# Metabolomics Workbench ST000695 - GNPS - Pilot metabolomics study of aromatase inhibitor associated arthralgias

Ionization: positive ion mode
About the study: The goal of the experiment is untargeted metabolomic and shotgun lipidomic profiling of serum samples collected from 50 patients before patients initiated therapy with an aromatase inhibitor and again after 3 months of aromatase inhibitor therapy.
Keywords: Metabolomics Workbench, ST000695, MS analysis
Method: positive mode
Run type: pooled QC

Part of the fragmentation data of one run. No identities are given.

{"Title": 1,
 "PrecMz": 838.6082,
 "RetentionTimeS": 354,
 "ions": [[184.0731, 1115], [780.5515, 9999], [838.6046, 1529]]}

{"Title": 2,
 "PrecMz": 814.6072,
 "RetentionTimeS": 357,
 "ions": [[184.0743, 1249], [756.5526, 9999], [814.6035, 1987]]}

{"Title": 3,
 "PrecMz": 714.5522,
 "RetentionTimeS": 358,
 "ions": [[184.0731, 2798], [542.4864, 2042], [573.4895, 1992], [666.4758, 2023], [666.5012, 1113], [703.5684, 9999], [704.5698, 355], [714.5554, 3042]]}

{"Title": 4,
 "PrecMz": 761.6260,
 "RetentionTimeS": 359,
 "ions": [[184.0736, 2514], [703.5721, 9999], [761.6255, 1217]]}

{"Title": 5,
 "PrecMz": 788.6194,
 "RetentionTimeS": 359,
 "ions": [[184.0735, 2215], [603.5312, 95], [647.5010, 796], [730.5345, 588], [770.6145, 145], [788.6240, 9999]]}

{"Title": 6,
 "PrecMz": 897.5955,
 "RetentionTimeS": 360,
 "ions": [[184.0733, 1732], [703.5719, 9999], [897.5985, 1782]]}

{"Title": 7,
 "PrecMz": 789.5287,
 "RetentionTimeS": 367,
 "ions": [[184.0740, 9666], [185.0762, 2018], [600.5067, 1341], [648.5116, 8274], [729.5343, 1451], [730.5794, 1066], [731.5296, 2294], [731.5907, 9999], [780.5577, 2631], [781.5594, 1488]]}

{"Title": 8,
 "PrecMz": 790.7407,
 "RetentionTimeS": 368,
 "ions": [[184.0731, 1847], [369.3516, 9999], [404.3880, 4104], [607.4714, 679], [649.5196, 1416], [731.4570, 511], [732.5527, 412], [780.5479, 542], [782.5682, 1065], [783.5716, 591]]}

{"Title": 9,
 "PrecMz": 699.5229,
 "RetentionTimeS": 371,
 "ions": [[119.0862, 1618], [120.0895, 449], [548.4012, 368], [681.4691, 215], [682.4748, 9999]]}

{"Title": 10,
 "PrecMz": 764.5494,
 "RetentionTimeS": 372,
 "ions": [[184.0737, 1728], [337.2745, 83], [339.2886, 109], [579.5312, 1700], [623.5004, 2544], [705.5900, 55], [706.5375, 1125], [762.0893, 71], [764.5530, 9999]]}

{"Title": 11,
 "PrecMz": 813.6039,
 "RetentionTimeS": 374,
 "ions": [[184.0731, 3634], [478.3394, 856], [496.3399, 922], [502.3395, 832], [623.4896, 570], [628.5401, 1870], [755.6013, 549], [806.5633, 9999], [807.5795, 811], [813.6012, 6564]]}

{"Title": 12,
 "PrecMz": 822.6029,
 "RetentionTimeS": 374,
 "ions": [[184.0734, 1806], [763.4320, 104], [764.5555, 2333], [806.5333, 52], [806.5618, 102], [807.5556, 90], [819.9561, 69], [820.5742, 156], [822.5940, 9999]]}

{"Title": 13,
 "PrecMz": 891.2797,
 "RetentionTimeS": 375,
 "ions": [[59.0632, 1364], [184.0735, 3229], [807.5734, 5366], [831.5092, 1897], [831.5377, 599], [832.5539, 800], [832.5764, 1574], [832.6059, 999], [833.5847, 9999], [891.2895, 6801]]}

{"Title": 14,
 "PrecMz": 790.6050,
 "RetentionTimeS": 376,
 "ions": [[184.0732, 3081], [369.3499, 461], [404.3874, 222], [649.5198, 496], [732.5484, 9999], [756.5542, 459], [757.5461, 238], [782.5654, 336]]}

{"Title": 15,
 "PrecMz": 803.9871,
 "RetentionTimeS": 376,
 "ions": [[184.0734, 5595], [185.0766, 521], [782.5652, 9657], [783.5688, 9999], [784.5709, 3496]]}

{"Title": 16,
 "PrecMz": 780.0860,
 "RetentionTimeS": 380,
 "ions": [[184.0738, 5097], [185.0765, 624], [758.5672, 6821], [759.5709, 9999], [760.5731, 4743]]}

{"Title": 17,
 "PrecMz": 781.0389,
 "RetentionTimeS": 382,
 "ions": [[184.0724, 9057], [185.0765, 1345], [575.4995, 966], [579.5303, 976], [597.4799, 2788], [721.4745, 2932], [758.5630, 4270], [759.5684, 9052], [760.5706, 9999], [761.5750, 6226]]}

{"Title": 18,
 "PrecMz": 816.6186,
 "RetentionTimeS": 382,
 "ions": [[184.0731, 1400], [758.5664, 9999], [816.6143, 1828]]}

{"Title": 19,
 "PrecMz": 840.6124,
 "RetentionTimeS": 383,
 "ions": [[184.0727, 1066], [782.5649, 9999], [840.6155, 1692]]}

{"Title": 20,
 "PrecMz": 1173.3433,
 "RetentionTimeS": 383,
 "ions": [[184.0738, 886], [758.5641, 4799], [759.5620, 975], [780.5486, 1171], [782.5653, 9999], [783.5706, 967], [804.5336, 453], [805.5583, 456], [806.5633, 3886], [1173.3430, 981]]}

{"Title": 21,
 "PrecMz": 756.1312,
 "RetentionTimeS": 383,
 "ions": [[125.0002, 373], [166.0624, 286], [184.0731, 9999], [185.0774, 227], [185.0832, 340], [186.0821, 455], [734.5432, 753]]}

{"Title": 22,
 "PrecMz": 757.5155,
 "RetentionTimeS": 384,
 "ions": [[125.0011, 264], [184.0728, 9999], [185.0743, 1023], [186.0787, 203]]}

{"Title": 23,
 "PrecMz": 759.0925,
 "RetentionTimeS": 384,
 "ions": [[86.0984, 459], [125.0004, 943], [184.0731, 9999], [185.0756, 593], [496.3388, 281], [756.1312, 533]]}

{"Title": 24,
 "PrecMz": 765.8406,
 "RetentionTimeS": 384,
 "ions": [[184.0730, 699], [579.5324, 1560], [580.5338, 4313], [623.4995, 577], [624.5035, 9999], [758.5648, 254]]}

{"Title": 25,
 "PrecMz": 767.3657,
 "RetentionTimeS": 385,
 "ions": [[184.0735, 1921], [758.5652, 9999], [759.5705, 2839]]}

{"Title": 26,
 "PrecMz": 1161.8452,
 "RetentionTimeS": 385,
 "ions": [[184.0733, 1205], [758.5662, 9999], [759.5710, 3899], [781.5587, 438], [782.5638, 8300], [783.5648, 4697], [806.5667, 1758], [807.5731, 690], [808.5799, 1339], [1161.8391, 622]]}

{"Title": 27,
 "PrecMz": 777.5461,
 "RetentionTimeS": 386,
 "ions": [[184.0743, 393], [478.3294, 699], [502.3265, 1103], [575.5002, 452], [637.4194, 183], [649.4210, 584], [737.4419, 364], [758.5635, 1095], [760.5851, 152], [777.5416, 9999]]}

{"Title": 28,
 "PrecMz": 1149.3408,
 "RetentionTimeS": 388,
 "ions": [[184.0732, 648], [758.5668, 9999], [759.5703, 1009], [780.5497, 507], [781.5526, 476], [782.5657, 4914], [783.5697, 359], [1149.3362, 466]]}

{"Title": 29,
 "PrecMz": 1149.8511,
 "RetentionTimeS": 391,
 "ions": [[184.0735, 964], [758.5674, 9999], [759.5695, 4057], [760.5744, 339], [780.5569, 215], [781.5551, 256], [782.5649, 3838], [783.5698, 1767], [784.5809, 1357], [1149.8431, 384]]}

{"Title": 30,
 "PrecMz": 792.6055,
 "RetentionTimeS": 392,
 "ions": [[184.0734, 9999], [185.0764, 706], [651.5257, 749], [758.5666, 9072], [759.5690, 7483], [760.5753, 289], [782.5649, 5050], [783.5683, 4590], [784.5809, 8640], [785.5833, 4361]]}

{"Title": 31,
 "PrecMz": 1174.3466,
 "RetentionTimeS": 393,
 "ions": [[184.0736, 1653], [746.5644, 2483], [758.5658, 8661], [759.5707, 2856], [780.5469, 3913], [782.5643, 5800], [784.5815, 9999], [806.5621, 7236], [808.5779, 4531], [1174.3452, 6240]]}

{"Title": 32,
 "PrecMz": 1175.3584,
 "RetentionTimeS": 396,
 "ions": [[184.0735, 1072], [758.5666, 4858], [759.5707, 971], [782.5659, 2118], [784.5809, 9999], [785.5852, 1832], [806.5645, 853], [807.5657, 825], [808.5803, 4541], [1175.3497, 1103]]}

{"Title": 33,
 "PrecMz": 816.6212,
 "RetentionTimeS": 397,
 "ions": [[184.0733, 3545], [758.5647, 9999], [808.5797, 461]]}

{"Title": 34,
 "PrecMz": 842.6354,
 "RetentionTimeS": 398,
 "ions": [[184.0732, 1093], [784.5810, 9999], [842.6335, 1442]]}

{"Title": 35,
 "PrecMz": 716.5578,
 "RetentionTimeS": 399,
 "ions": [[184.0732, 2003], [575.4996, 4521], [716.5516, 9999]]}

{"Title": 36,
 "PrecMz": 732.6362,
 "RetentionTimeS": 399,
 "ions": [[86.0976, 201], [124.9999, 359], [184.0726, 9999], [185.0759, 3266], [714.5928, 780], [730.2552, 397]]}

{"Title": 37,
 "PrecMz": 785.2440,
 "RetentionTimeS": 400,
 "ions": [[86.0978, 215], [125.0001, 434], [184.0729, 9999], [185.0761, 1179], [783.0615, 305]]}

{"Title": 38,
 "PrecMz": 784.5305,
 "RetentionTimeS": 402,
 "ions": [[86.0981, 427], [125.0003, 932], [184.0728, 9999], [184.8492, 379], [184.9618, 764], [185.0692, 399], [185.1676, 312], [496.3381, 530], [766.5677, 344], [782.0639, 2512]]}

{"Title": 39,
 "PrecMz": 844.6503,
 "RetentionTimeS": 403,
 "ions": [[184.0728, 1048], [185.0757, 218], [785.5815, 1188], [786.5861, 9999]]}

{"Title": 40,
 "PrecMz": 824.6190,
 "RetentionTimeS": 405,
 "ions": [[184.0732, 2520], [185.0755, 266], [766.5710, 9999]]}

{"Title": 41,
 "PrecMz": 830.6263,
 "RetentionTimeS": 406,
 "ions": [[184.0729, 1476], [647.4983, 458], [771.4860, 619], [772.5812, 9999]]}

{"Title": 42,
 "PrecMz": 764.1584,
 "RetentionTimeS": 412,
 "ions": [[125.0010, 343], [184.0724, 9999], [185.0758, 3748], [186.0766, 2996], [187.0790, 542], [579.5344, 578], [750.5281, 304], [760.5742, 541], [761.5876, 573]]}

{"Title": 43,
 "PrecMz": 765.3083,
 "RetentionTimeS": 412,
 "ions": [[184.0722, 9999], [185.0732, 3075], [186.0768, 4175], [187.0801, 827], [579.5282, 3703], [580.5397, 7999], [752.5446, 904], [760.5684, 909], [761.5822, 2426], [762.5898, 2124]]}

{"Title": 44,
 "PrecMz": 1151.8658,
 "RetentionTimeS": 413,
 "ions": [[184.0737, 1067], [723.4993, 355], [748.5856, 311], [760.5813, 9999], [761.5857, 4953], [762.5877, 748], [782.5637, 8617], [783.5648, 4704], [784.5798, 1053], [1151.8586, 5302]]}

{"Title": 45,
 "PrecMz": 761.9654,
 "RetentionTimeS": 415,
 "ions": [[86.0984, 345], [125.0005, 716], [184.0734, 9999], [185.0762, 3806], [497.3418, 247], [759.1423, 1101]]}

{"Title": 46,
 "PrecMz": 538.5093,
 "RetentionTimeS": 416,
 "ions": [[236.2380, 1069], [252.2679, 562], [254.2463, 230], [264.2685, 6484], [281.0551, 328], [282.2805, 793], [283.0516, 366], [490.4985, 324], [502.4943, 737], [520.5079, 9999]]}

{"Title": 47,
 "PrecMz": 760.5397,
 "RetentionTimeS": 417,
 "ions": [[86.0982, 387], [125.0004, 829], [184.0730, 9999], [184.9620, 604], [496.3377, 642], [504.3432, 267], [577.5172, 263], [758.1408, 1804]]}

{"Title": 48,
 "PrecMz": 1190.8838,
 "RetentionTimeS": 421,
 "ions": [[184.0737, 818], [760.5826, 1187], [761.5822, 516], [786.5952, 9999], [787.6005, 2016], [808.5794, 2981], [809.5806, 1610], [810.5965, 5205], [811.6030, 1346], [1190.8834, 1844]]}

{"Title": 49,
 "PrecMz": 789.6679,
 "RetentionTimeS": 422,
 "ions": [[124.9999, 225], [184.0736, 9999], [185.0764, 4415], [186.0776, 3048], [187.0808, 372], [787.0742, 626]]}

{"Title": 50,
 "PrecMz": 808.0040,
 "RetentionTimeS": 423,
 "ions": [[184.0733, 4960], [185.0762, 466], [786.5975, 8935], [787.6007, 9999], [788.6022, 2445]]}

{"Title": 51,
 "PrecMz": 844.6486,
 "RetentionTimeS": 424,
 "ions": [[184.0733, 1100], [786.5964, 9999], [844.6475, 1642]]}

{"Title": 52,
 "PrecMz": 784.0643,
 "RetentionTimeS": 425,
 "ions": [[184.0735, 9999], [185.0754, 545], [761.6016, 226], [762.5922, 590], [763.5923, 301]]}

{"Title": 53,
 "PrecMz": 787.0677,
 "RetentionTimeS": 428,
 "ions": [[86.0981, 314], [125.0001, 689], [184.0727, 9999], [185.0752, 308], [524.3682, 228], [784.0715, 520]]}

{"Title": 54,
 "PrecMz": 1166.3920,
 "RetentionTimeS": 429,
 "ions": [[184.0725, 1283], [758.5647, 615], [759.5663, 500], [760.5846, 4760], [786.5974, 9999], [787.6001, 1144], [787.6328, 437], [788.6192, 239]]}

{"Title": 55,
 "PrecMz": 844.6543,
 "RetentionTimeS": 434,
 "ions": [[184.0729, 1025], [786.5948, 9999], [844.6430, 2120]]}

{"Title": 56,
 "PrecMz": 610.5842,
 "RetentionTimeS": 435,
 "ions": [[59.0632, 1878], [311.2567, 206], [312.2600, 351], [313.2646, 203], [338.2771, 226], [339.2799, 213], [534.5244, 331], [575.4925, 2888], [593.5050, 331], [610.5844, 9999]]}

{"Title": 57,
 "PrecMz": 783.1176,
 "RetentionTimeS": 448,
 "ions": [[184.0729, 9999], [602.5840, 1044], [641.5694, 771], [723.5402, 474], [759.6364, 518], [760.5810, 2140], [762.5963, 4224], [763.5963, 973], [764.6335, 2122], [765.6339, 728]]}

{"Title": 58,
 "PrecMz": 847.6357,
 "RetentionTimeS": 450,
 "ions": [[184.0731, 1219], [788.6109, 711], [789.6148, 9999]]}

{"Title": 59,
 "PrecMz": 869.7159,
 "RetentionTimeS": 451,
 "ions": [[184.0732, 1671], [811.5951, 830], [811.6636, 9999], [869.7158, 1699]]}

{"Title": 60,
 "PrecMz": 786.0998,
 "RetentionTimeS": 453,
 "ions": [[125.0004, 252], [184.0735, 9999], [767.6428, 304]]}
